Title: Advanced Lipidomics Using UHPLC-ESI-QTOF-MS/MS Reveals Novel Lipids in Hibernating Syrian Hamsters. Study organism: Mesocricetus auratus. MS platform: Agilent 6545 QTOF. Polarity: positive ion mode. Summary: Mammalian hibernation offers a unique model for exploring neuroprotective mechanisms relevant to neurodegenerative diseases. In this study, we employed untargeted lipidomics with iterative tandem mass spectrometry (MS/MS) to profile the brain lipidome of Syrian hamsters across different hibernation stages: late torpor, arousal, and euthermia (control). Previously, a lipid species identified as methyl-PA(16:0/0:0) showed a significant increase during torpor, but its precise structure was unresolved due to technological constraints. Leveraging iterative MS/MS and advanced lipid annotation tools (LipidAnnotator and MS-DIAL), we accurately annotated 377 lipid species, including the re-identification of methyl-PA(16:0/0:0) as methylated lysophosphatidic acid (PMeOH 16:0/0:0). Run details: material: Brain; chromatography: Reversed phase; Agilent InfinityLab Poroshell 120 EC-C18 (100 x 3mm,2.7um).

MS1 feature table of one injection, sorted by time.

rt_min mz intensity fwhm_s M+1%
7.30 878.6017 3.9e2 6 -
7.32 728.5198 1.7e3 8 59
7.32 771.5645 1.4e3 11 50
7.32 795.5637 1.2e3 8 43
7.32 190.9413 1.1e3 14 -
7.32 544.4565 8.2e2 15 40
7.32 730.5355 8.1e2 10 51
7.32 756.5539 6.1e2 16 63
7.32 651.5353 6.1e2 11 -
7.32 188.9680 5.1e2 59 -
7.32 572.4538 3.7e2 21 -
7.32 810.5290 3.7e2 9 -
7.34 804.6105 1.6e3 18 57
7.34 367.3352 1.2e3 10 -
7.34 902.6480 1.0e3 14 61
7.34 385.3456 1.0e3 13 -
7.34 800.6359 6.8e2 8 -
7.34 742.5831 6.8e2 9 -
7.34 743.5891 5.2e2 8 -
7.34 820.6026 4.2e2 16 -
7.34 559.5079 2.9e2 6 -
7.36 458.3238 6.9e2 18 -
7.36 724.5682 5.9e2 10 -
7.36 834.5625 5.1e2 5 -
7.36 746.5650 4.8e2 15 -
7.36 230.9566 4.3e2 9 -
7.36 198.9926 3.6e2 15 -
7.38 694.5664 7.7e2 6 -
7.38 785.5801 4.6e2 13 -
7.38 659.5212 4.6e2 10 -
7.38 848.6370 3.8e2 10 -
7.40 518.4932 1.4e3 6 49
7.40 437.3516 1.2e3 15 -
7.40 892.6163 1.1e3 7 64
7.40 700.5701 1.1e3 9 43
7.40 894.5988 9.3e2 6 53
7.40 779.5688 4.6e2 5 -
7.40 666.6030 4.4e2 19 -
7.40 615.4860 3.9e2 25 -
7.40 697.6069 3.2e2 7 -
